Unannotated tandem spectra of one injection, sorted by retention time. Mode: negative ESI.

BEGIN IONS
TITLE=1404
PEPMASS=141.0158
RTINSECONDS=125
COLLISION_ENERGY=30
73.7536 904
127.6958 999
END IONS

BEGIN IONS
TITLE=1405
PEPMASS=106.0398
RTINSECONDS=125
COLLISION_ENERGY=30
77.9554 29
90.0080 31
96.0843 26
106.0399 999
END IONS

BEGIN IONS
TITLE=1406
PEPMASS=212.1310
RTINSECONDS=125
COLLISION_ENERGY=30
92.0493 308
136.0427 207
141.0005 338
146.0965 481
148.1122 999
156.0112 214
END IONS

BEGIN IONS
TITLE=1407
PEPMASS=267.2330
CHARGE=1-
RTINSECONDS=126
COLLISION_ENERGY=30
92.9265 17
101.9726 15
241.1405 15
267.2331 999
END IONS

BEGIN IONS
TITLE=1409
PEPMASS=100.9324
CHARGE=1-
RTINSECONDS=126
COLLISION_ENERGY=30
72.4506 10
76.8689 11
100.9323 999
END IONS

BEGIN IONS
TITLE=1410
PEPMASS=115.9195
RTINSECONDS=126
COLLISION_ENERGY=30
89.0134 554
99.9247 117
115.9197 999
END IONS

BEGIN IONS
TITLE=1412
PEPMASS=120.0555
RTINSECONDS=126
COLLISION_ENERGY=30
89.3929 59
120.0556 999
END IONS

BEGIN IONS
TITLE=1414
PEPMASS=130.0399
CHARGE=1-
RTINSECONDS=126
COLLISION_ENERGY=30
89.0132 457
104.3328 91
130.0399 999
END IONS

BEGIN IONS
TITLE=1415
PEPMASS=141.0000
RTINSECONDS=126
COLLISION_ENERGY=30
73.0419 999
86.0017 909
END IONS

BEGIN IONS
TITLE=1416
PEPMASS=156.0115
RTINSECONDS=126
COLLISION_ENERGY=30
79.9799 18
92.0493 405
129.0450 28
156.0115 999
END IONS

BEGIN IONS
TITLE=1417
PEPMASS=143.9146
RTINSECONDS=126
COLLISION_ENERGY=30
99.9246 999
143.9137 52
END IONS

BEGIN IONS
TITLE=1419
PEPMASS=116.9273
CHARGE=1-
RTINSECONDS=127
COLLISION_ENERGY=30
90.0086 17
99.9246 220
116.9272 999
END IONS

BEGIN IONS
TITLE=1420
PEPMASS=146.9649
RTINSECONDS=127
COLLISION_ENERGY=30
72.5759 761
77.1789 866
94.6039 724
139.0347 758
143.3288 999
END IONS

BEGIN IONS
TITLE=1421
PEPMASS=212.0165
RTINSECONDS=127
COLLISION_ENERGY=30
92.0493 268
134.0268 63
136.0426 211
141.0005 261
146.0965 444
148.1122 999
156.0116 214
212.0127 70
END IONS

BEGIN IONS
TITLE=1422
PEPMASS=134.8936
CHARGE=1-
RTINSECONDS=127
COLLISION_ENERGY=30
70.6858 16
73.0060 13
82.1962 14
97.6631 16
102.1921 14
134.8936 999
END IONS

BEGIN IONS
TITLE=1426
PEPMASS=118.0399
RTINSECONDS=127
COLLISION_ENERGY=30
91.0287 744
100.9246 382
118.0399 999
END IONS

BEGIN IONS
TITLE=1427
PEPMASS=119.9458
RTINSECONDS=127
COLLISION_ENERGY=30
80.8747 879
84.9805 999
END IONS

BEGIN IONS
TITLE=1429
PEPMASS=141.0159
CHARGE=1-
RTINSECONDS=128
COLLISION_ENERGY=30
81.1824 999
END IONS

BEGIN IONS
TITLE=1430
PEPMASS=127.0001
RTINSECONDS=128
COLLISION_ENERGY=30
89.1191 999
97.7613 980
END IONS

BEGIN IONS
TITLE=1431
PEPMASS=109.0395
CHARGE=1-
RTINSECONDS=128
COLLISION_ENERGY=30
82.0281 246
103.0691 132
109.0399 999
END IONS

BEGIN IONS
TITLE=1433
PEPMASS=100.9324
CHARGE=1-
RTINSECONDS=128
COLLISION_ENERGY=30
99.9246 783
100.9323 999
100.9666 19
END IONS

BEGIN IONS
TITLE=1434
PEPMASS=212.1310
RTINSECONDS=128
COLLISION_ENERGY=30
92.0493 307
134.0269 60
136.0426 220
141.0006 330
146.0965 453
148.1122 999
156.0117 202
212.1322 53
END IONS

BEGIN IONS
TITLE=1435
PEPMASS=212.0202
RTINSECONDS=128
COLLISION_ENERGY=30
92.0493 274
134.0271 55
136.0426 202
141.0005 292
146.0966 423
148.1122 999
156.0117 173
END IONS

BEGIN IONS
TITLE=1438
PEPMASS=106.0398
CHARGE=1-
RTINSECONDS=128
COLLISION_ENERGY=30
87.9179 30
88.0271 24
90.0083 31
92.9078 26
94.0031 29
106.0399 999
END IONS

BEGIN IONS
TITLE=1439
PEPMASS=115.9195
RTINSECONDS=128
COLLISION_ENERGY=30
89.0133 999
99.9242 410
115.9193 711
END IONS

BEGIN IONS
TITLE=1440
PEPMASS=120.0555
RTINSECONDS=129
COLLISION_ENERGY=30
109.1771 63
120.0556 999
END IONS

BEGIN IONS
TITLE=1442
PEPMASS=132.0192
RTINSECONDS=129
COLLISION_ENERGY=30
77.0132 999
91.0292 996
115.1055 280
END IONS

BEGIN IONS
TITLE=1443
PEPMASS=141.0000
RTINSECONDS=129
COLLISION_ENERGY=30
75.9295 965
84.6872 999
104.7145 897
END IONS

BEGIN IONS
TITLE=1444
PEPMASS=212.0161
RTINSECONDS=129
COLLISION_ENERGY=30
92.0495 293
136.0426 229
141.0005 295
146.0966 444
148.1122 999
156.0116 185
END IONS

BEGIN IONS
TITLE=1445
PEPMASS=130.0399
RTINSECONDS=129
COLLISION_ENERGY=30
77.8596 93
85.7891 81
89.0131 218
94.3583 86
130.0401 999
END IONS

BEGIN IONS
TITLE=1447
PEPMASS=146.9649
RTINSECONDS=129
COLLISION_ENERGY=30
73.5422 860
75.0299 842
127.0308 999
END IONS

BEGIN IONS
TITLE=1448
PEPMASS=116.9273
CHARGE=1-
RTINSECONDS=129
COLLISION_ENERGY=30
90.0084 24
99.9246 217
116.9272 999
END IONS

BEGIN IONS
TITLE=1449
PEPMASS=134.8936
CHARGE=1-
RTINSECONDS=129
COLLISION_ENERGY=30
80.9479 12
124.8202 15
134.8936 999
END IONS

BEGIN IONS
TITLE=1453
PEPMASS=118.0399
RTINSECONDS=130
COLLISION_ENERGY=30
83.0909 80
91.0291 479
100.9248 404
104.0019 83
118.0400 999
END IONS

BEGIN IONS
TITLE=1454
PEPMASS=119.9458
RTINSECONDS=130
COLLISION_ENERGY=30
74.2648 999
END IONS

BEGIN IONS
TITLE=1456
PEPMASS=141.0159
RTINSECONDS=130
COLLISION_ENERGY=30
76.6344 451
81.4817 434
114.0092 450
141.0192 999
END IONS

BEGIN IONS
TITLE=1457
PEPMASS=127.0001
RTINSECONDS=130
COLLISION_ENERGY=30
109.5459 999
END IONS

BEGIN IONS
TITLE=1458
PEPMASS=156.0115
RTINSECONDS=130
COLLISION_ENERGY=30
79.9799 23
92.0493 429
129.0441 15
156.0115 999
END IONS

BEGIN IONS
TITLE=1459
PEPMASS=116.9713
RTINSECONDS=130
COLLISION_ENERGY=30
90.0084 79
99.9246 999
END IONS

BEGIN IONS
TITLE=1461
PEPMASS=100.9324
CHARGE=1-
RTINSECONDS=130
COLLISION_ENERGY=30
78.7733 10
88.4169 11
100.9324 999
END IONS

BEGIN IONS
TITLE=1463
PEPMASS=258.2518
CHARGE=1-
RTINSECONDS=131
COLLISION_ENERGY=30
258.1864 10
258.2519 999
END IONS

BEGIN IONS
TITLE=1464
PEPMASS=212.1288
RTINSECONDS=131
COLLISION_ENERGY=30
92.0493 284
134.0268 53
136.0429 224
141.0005 271
146.0965 417
148.1122 999
156.0115 179
END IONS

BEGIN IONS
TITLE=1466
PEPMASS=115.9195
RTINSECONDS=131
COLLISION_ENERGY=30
89.0133 710
99.9246 237
115.9195 999
END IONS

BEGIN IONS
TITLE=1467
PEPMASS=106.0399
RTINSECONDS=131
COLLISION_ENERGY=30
79.0291 36
89.2393 29
89.8889 29
98.3291 30
106.0397 999
END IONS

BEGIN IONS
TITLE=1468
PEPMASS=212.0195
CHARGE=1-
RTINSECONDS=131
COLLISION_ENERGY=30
92.0493 263
134.0271 54
136.0428 223
141.0005 336
146.0965 447
148.1122 999
156.0114 199
END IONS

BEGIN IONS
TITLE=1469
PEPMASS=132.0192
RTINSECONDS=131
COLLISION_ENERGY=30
77.0134 610
91.0289 999
103.0672 235
110.8688 232
END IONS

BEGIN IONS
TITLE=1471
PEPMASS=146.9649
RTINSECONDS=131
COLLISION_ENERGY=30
75.9689 889
86.0566 804
86.1149 901
92.1207 906
97.9571 906
105.8886 932
115.1215 886
117.0813 777
118.9548 820
133.9947 968
145.1520 999
END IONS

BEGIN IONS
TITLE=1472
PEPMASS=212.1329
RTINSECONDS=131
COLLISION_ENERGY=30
92.0493 286
134.0271 60
136.0425 223
141.0005 319
146.0966 451
148.1122 999
156.0115 195
END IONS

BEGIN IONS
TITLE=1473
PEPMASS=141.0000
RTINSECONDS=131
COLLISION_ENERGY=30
82.0915 806
86.0792 941
101.0617 999
114.0088 970
END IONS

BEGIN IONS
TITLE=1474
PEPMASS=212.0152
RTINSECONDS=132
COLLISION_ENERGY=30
92.0493 298
136.0427 220
141.0005 282
146.0967 437
148.1122 999
156.0116 185
212.0115 58
END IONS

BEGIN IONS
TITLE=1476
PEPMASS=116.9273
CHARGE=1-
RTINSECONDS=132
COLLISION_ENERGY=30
90.0085 21
99.9246 250
116.9273 999
END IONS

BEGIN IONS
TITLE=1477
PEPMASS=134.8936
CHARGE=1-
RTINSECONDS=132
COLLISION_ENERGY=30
87.9169 13
128.4511 14
134.8936 999
END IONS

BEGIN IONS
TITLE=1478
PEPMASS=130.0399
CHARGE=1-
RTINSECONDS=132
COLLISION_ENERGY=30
89.0133 197
110.9732 116
115.3085 101
130.0401 999
END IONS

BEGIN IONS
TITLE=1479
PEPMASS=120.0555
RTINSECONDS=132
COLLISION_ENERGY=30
71.0516 63
84.0051 52
120.0555 999
END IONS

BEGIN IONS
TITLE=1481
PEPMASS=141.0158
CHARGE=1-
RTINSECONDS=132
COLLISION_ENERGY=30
83.1698 267
87.0874 234
94.1977 272
94.3062 270
104.2266 242
137.6717 286
141.0197 999
END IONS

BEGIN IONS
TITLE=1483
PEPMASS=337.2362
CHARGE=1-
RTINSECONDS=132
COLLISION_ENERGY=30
255.2330 999
337.2365 221
END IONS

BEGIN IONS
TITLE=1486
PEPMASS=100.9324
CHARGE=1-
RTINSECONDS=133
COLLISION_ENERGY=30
99.9246 721
100.9031 7
100.9324 999
100.9665 16
END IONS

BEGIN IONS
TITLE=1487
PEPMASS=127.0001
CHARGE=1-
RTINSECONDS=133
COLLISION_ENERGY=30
92.9312 683
99.9960 948
100.0493 999
101.1002 696
105.0243 840
114.9578 880
117.9297 843
121.8479 792
121.8573 801
END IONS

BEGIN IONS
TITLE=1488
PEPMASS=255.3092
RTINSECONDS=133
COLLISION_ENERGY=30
255.1700 8
255.1820 6
255.2329 999
255.2830 6
255.2975 7
255.3126 6
END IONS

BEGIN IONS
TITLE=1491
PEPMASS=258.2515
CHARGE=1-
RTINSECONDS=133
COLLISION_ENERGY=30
258.1691 6
258.2518 999
258.3019 6
258.3164 9
END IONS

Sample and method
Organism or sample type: Homo sapiens
MS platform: Thermo Q Exactive HF hybrid Orbitrap
Preparation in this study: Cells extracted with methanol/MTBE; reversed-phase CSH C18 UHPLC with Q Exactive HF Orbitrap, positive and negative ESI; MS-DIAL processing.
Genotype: HADHA mutant
Method: reversed phase C18, negative mode
Time: 6 days
Mass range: lowmz
Treatment: fatty acid supplementation
Material: iPSC-derived cardiomyocytes
Title: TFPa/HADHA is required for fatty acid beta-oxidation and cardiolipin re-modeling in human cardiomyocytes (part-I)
